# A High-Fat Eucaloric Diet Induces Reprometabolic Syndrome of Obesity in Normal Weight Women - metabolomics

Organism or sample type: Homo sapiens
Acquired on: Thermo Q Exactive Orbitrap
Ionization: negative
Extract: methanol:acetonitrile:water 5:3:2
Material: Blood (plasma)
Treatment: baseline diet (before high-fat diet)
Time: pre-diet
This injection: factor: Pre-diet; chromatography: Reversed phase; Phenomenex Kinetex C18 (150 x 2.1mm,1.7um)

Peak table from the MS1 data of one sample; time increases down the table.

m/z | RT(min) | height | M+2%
122.023 | 2.00 | 4.8e4 | -
636.262 | 2.00 | 4.7e4 | -
189.058 | 2.00 | 4.5e4 | -
199.170 | 2.01 | 1.5e5 | -
270.208 | 2.01 | 1.4e5 | -
281.140 | 2.01 | 4.3e4 | -
343.213 | 2.02 | 1.4e5 | -
524.148 | 2.02 | 9.0e4 | -
269.176 | 2.02 | 7.7e4 | -
497.129 | 2.02 | 7.8e4 | -
268.192 | 2.02 | 4.9e4 | -
478.294 | 2.03 | 2.8e5 | -
599.321 | 2.03 | 7.1e4 | -
528.310 | 2.03 | 5.8e4 | -
297.047 | 2.03 | 2.4e5 | -
521.119 | 2.03 | 7.2e4 | -
315.058 | 2.03 | 7.0e4 | -
160.935 | 2.03 | 6.4e4 | -
155.070 | 2.03 | 3.4e4 | -
215.165 | 2.04 | 3.1e5 | -
503.109 | 2.04 | 2.7e5 | -
153.091 | 2.04 | 1.6e5 | -
313.121 | 2.04 | 9.3e4 | -
371.225 | 2.04 | 7.9e4 | -
507.157 | 2.04 | 7.6e4 | -
291.162 | 2.04 | 6.3e4 | -
168.989 | 2.04 | 5.3e4 | -
157.900 | 2.04 | 5.2e4 | -
502.112 | 2.04 | 3.9e4 | -
111.044 | 2.04 | 3.8e4 | -
215.051 | 2.04 | 2.1e5 | -
115.919 | 2.04 | 1.6e5 | -
319.195 | 2.04 | 6.0e4 | -
101.932 | 2.04 | 4.3e4 | -
431.247 | 2.05 | 4.7e4 | -
155.107 | 2.06 | 9.2e4 | -
237.150 | 2.06 | 4.0e4 | -
158.071 | 2.06 | 5.4e4 | -
294.179 | 2.06 | 4.6e4 | -
157.061 | 2.06 | 4.5e4 | -
192.077 | 2.06 | 4.3e4 | -
92.032 | 2.06 | 4.0e4 | -
311.014 | 2.06 | 3.8e4 | -
778.561 | 2.07 | 2.1e5 | -
445.138 | 2.07 | 2.1e5 | -
224.027 | 2.07 | 2.0e5 | -
569.366 | 2.07 | 1.6e5 | -
91.021 | 2.07 | 8.2e4 | -
285.066 | 2.07 | 1.9e5 | -
286.203 | 2.07 | 1.3e5 | -
225.025 | 2.07 | 1.3e5 | -
803.565 | 2.07 | 1.3e5 | -
448.167 | 2.07 | 8.6e4 | -
248.960 | 2.07 | 8.4e4 | -
299.187 | 2.07 | 6.8e4 | -
226.181 | 2.07 | 6.7e4 | -
411.385 | 2.07 | 6.3e4 | -
612.331 | 2.07 | 5.3e4 | -
262.976 | 2.07 | 5.2e4 | -
538.315 | 2.07 | 5.0e4 | -
859.531 | 2.07 | 4.1e4 | -
431.177 | 2.08 | 2.5e5 | -
343.192 | 2.08 | 1.8e5 | -
271.192 | 2.08 | 1.5e5 | -
215.010 | 2.08 | 9.8e4 | -
452.279 | 2.08 | 5.5e4 | -
319.177 | 2.08 | 5.4e4 | -
580.362 | 2.08 | 3.9e5 | -
421.149 | 2.08 | 1.5e5 | -
501.111 | 2.08 | 1.1e5 | -
162.953 | 2.09 | 3.3e5 | -
311.118 | 2.09 | 1.2e5 | -
353.184 | 2.09 | 8.3e4 | -
295.192 | 2.09 | 6.7e4 | -
164.950 | 2.09 | 6.5e4 | -
167.107 | 2.10 | 2.3e5 | -
198.078 | 2.10 | 2.3e5 | -
172.062 | 2.10 | 2.2e5 | -
185.083 | 2.10 | 1.7e5 | -
277.145 | 2.10 | 1.5e5 | -
156.056 | 2.10 | 1.0e5 | -
102.955 | 2.10 | 9.1e4 | -
190.073 | 2.10 | 8.7e4 | -
142.040 | 2.10 | 8.1e4 | -
191.057 | 2.10 | 5.8e4 | -
141.066 | 2.10 | 4.7e4 | -
359.245 | 2.10 | 4.7e4 | -
469.266 | 2.11 | 4.3e4 | -
282.208 | 2.11 | 3.3e5 | -
407.283 | 2.11 | 1.2e5 | -
455.277 | 2.11 | 7.9e4 | -
422.257 | 2.11 | 7.1e4 | -
389.255 | 2.11 | 6.3e4 | -
403.253 | 2.12 | 3.8e5 | 17
802.561 | 2.12 | 2.5e5 | -
371.139 | 2.12 | 2.2e5 | -
359.263 | 2.12 | 2.1e5 | -
421.263 | 2.12 | 1.4e5 | -
357.247 | 2.12 | 1.3e5 | -
191.107 | 2.12 | 1.1e5 | -
